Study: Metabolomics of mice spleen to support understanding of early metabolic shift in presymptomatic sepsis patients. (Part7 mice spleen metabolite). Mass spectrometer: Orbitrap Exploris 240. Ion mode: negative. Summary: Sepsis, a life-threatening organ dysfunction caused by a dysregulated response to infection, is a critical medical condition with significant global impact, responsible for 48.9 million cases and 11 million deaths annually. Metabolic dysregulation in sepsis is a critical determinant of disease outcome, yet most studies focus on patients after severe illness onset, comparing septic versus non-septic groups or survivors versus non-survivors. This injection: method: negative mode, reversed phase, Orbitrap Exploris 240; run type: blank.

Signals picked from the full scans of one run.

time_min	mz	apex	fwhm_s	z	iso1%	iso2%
2.50	123.902	1.6e5	6	-	-	-
2.54	135.902	1.9e6	16	-	-	-
2.54	137.899	5.9e5	19	-	-	-
2.55	102.949	2.9e5	19	-	-	-
2.55	134.865	2.6e5	19	-	-	-
2.59	116.928	2.6e5	14	-	-	-
2.70	100.934	4.5e5	5	-	-	-
2.71	127.870	1.1e6	10	-	-	-
2.78	135.902	1.8e6	34	-	-	-
2.78	153.913	1.7e5	190	-	-	-
2.78	123.902	1.7e5	13	-	-	-
2.80	125.873	1.8e6	16	-	-	-
2.80	123.878	1.3e5	74	-	-	-
2.80	119.908	9.6e4	3	-	-	-
2.83	68.996	3.3e5	7	-	-	-
2.87	102.949	3.0e5	18	-	-	-
2.94	137.899	6.0e5	39	1	2	-
2.99	125.873	1.7e6	16	-	-	-
3.03	100.934	3.6e5	2	-	-	-
3.03	119.908	9.9e4	8	-	-	-
3.15	125.873	1.7e6	6	-	-	-
3.15	127.870	1.1e6	29	-	-	-
3.15	100.934	3.5e5	4	-	-	-
3.15	123.902	1.8e5	14	-	-	-
3.20	102.949	2.8e5	14	-	-	-
3.22	135.902	1.8e6	4	-	-	-
3.30	125.873	1.6e6	5	-	-	-
3.30	127.870	1.0e6	7	-	-	-
3.30	123.902	1.8e5	13	-	-	-
3.34	135.902	1.8e6	7	-	-	-
3.34	125.873	1.6e6	4	-	-	-
3.43	125.873	1.6e6	3	-	-	-
3.46	127.870	1.1e6	18	-	-	-
3.50	102.949	3.0e5	25	-	-	-
3.53	125.873	1.8e6	18	-	-	-
3.53	137.899	6.1e5	24	-	-	-
3.53	100.934	5.7e5	3	-	-	-
3.53	116.928	3.1e5	15	-	-	-
3.53	119.908	9.5e4	6	-	-	-
3.61	68.996	3.2e5	8	-	-	-
3.71	137.899	5.7e5	7	-	-	-
3.72	68.996	3.3e5	3	-	-	-
3.77	102.949	2.6e5	6	-	-	-
3.79	135.902	1.9e6	36	-	-	-
3.79	127.870	1.0e6	6	-	-	-
3.80	125.873	1.6e6	6	-	-	-
3.85	68.996	3.3e5	8	-	-	-
3.86	133.907	1.1e5	5	-	-	-
3.94	123.902	1.8e5	10	-	-	-
3.95	125.873	1.6e6	8	-	-	-
3.95	127.870	9.7e5	8	1	3	-
3.95	137.899	5.7e5	13	-	-	-
3.95	100.934	3.2e5	3	-	-	-
3.95	133.907	1.1e5	6	-	-	-
4.00	132.868	4.4e5	9	-	-	-
4.00	102.949	3.3e5	12	-	-	-
4.01	126.881	1.4e5	7	-	-	-
4.02	285.073	1.1e6	4	-	-	-
4.02	68.996	4.8e5	17	-	-	-
4.02	380.224	3.1e5	3	1	14	-
4.02	275.044	2.5e5	4	-	-	-
4.02	286.081	2.3e5	5	-	-	-
4.02	426.230	2.1e5	3	-	-	-
4.02	353.060	2.0e5	4	1	15	-
4.02	331.078	1.6e5	4	1	13	-
4.02	241.083	1.5e5	4	-	-	-
4.02	399.066	1.3e5	4	-	-	-
4.02	444.011	1.3e5	4	1	26	-
4.02	494.217	1.2e5	3	-	-	-
4.02	606.945	1.2e5	5	1	31	-
4.02	265.015	9.6e4	4	-	-	-
4.03	145.931	2.3e6	109	-	-	-
4.03	284.066	1.6e5	4	-	-	-
4.03	379.218	1.0e5	4	-	-	-
4.07	127.870	8.7e5	6	-	-	-
4.07	137.899	5.7e5	8	-	-	-
4.08	125.873	1.4e6	6	-	-	-
4.13	125.873	1.5e6	3	-	-	-
4.13	127.870	9.7e5	3	-	-	-
4.13	100.934	2.4e5	11	-	-	-
4.17	656.715	1.6e5	45	-	-	-
4.18	511.793	1.5e5	141	-	-	-
4.18	352.853	9.9e4	54	-	-	-
4.19	135.902	2.2e6	92	1	1	-
4.19	125.873	1.5e6	4	-	-	-
4.19	123.902	2.0e5	143	-	-	-
4.19	133.907	1.5e5	12	-	-	-
4.24	133.907	1.1e5	9	-	-	-
4.27	102.949	3.3e5	11	-	-	-
4.28	132.868	4.2e5	150	-	-	-
4.28	307.856	2.1e5	262	-	-	-
4.31	68.996	4.7e5	7	-	-	-
4.31	89.024	3.0e5	160	-	-	-
4.39	116.928	1.7e5	4	-	-	-
4.40	68.996	4.8e5	5	-	-	-
4.48	102.949	3.2e5	9	-	-	-
4.48	116.928	1.7e5	13	-	-	-
4.52	102.949	3.2e5	7	-	-	-
4.53	68.996	5.1e5	6	-	-	-
4.60	68.996	4.9e5	8	-	-	-
4.69	133.907	1.1e5	12	-	-	-
4.71	116.928	1.9e5	9	-	-	-
4.73	68.996	5.2e5	12	-	-	-
4.76	134.865	3.5e5	146	-	-	-
4.76	126.881	1.8e5	41	-	-	-
4.87	133.907	1.1e5	8	-	-	-
4.87	494.790	9.7e4	94	-	-	-
4.88	102.949	3.8e5	14	-	-	-
4.91	116.929	1.8e5	72	-	-	-
4.92	68.996	5.2e5	7	-	-	-
4.94	207.837	7.0e5	80	-	-	-
4.94	161.850	2.9e5	72	-	-	-
4.94	283.856	9.6e4	17	-	-	-
4.97	102.949	3.3e5	6	-	-	-
5.03	125.873	1.7e6	65	-	-	-
5.03	242.887	9.6e4	88	-	-	-
5.12	102.949	3.2e5	7	-	-	-
5.17	68.996	5.1e5	6	-	-	-
5.19	68.996	5.4e5	11	-	-	-
5.19	136.863	1.5e5	79	-	-	-
5.30	163.847	2.6e5	87	-	-	-
5.30	201.889	1.4e5	39	-	-	-
5.31	127.870	1.0e6	81	-	-	-
5.31	205.840	6.6e5	87	-	-	-
5.31	209.834	2.3e5	72	-	-	-
5.31	197.808	1.4e5	38	-	-	-
5.32	219.845	2.7e5	77	-	-	-
5.32	221.842	1.7e5	78	-	-	-
5.33	229.874	2.7e5	88	-	-	-
5.36	213.915	1.1e5	38	-	-	-
5.37	167.928	2.0e5	41	-	-	-
5.39	102.949	3.5e5	15	-	-	-
5.39	231.871	1.1e5	81	-	-	-
5.40	326.830	2.0e5	31	-	-	-
5.44	68.996	5.5e5	10	-	-	-
5.45	148.879	1.3e5	89	-	-	-
5.45	133.907	1.0e5	24	-	-	-
5.47	211.918	3.3e5	45	-	-	-
5.47	144.923	1.4e5	46	-	-	-
5.47	228.846	1.1e5	44	-	-	-
5.50	102.949	3.9e5	12	-	-	-
5.50	126.881	2.9e5	14	-	-	-
5.51	315.049	2.2e5	3	-	-	-
5.51	309.013	2.1e5	4	-	-	-
5.51	298.984	1.7e5	3	-	-	-
5.51	330.022	1.5e5	3	-	-	-
5.51	255.045	1.3e5	3	-	-	-
5.51	349.868	1.2e5	6	-	-	-
5.52	444.168	6.6e6	3	1	26	5
5.52	490.174	3.9e6	3	1	22	5
5.52	317.044	3.3e6	4	-	-	-
5.52	617.298	1.6e6	3	-	-	-
5.52	172.122	1.6e6	3	1	9	-
5.52	231.932	1.6e6	4	-	-	-
5.52	68.996	1.4e6	5	-	-	-
5.52	187.942	1.3e6	4	-	-	-
5.52	318.053	1.1e6	3	1	10	7
5.52	558.161	1.0e6	3	1	26	5
5.52	308.024	8.7e5	3	1	10	32
5.52	434.139	8.5e5	3	-	-	-
5.52	443.162	7.8e5	3	-	-	-
5.52	273.055	7.4e5	3	-	-	-
5.52	307.016	6.9e5	4	-	-	-
5.52	475.983	6.8e5	3	1	28	5
5.52	400.178	5.9e5	3	-	-	-
5.52	297.995	5.3e5	3	1	7	51
5.52	489.167	4.4e5	3	-	-	-
5.52	512.156	4.4e5	3	1	50	-
5.52	442.173	4.1e5	3	-	-	-
5.52	461.220	4.0e5	3	-	-	-
5.52	363.050	3.7e5	4	1	15	-
5.52	263.026	3.0e5	3	-	-	-
5.52	436.136	2.4e5	3	-	-	-
5.52	488.179	2.3e5	3	-	-	-
5.52	480.145	2.1e5	3	-	-	-
5.52	326.060	2.0e5	3	-	-	-
5.52	457.146	1.9e5	3	-	-	-
5.52	447.177	1.8e5	3	-	-	-
5.52	232.931	1.7e5	4	-	-	-
5.52	390.150	1.7e5	3	-	-	-
5.52	359.055	1.6e5	3	-	-	-
5.52	321.001	1.6e5	3	-	-	-
5.52	376.011	1.5e5	3	-	-	-
5.52	188.941	1.5e5	4	-	-	-
5.52	548.133	1.5e5	3	1	35	-
5.52	461.159	1.4e5	3	-	-	-
5.52	331.030	1.2e5	3	-	-	-
5.52	307.986	1.1e5	3	-	-	-
5.52	335.043	1.1e5	3	-	-	-
5.52	591.106	1.1e5	3	-	-	-
5.52	766.040	1.1e5	3	-	-	-
5.52	305.989	1.1e5	3	-	-	-
5.52	299.919	1.0e5	4	-	-	-
5.52	332.964	1.0e5	3	-	-	-
5.52	154.089	1.0e5	3	-	-	-
5.52	288.091	9.6e4	3	-	-	-
5.52	171.116	9.5e4	3	-	-	-
5.53	385.032	2.9e5	4	-	-	-
5.53	316.038	2.1e5	3	-	-	-
5.53	463.983	2.0e5	4	1	15	23
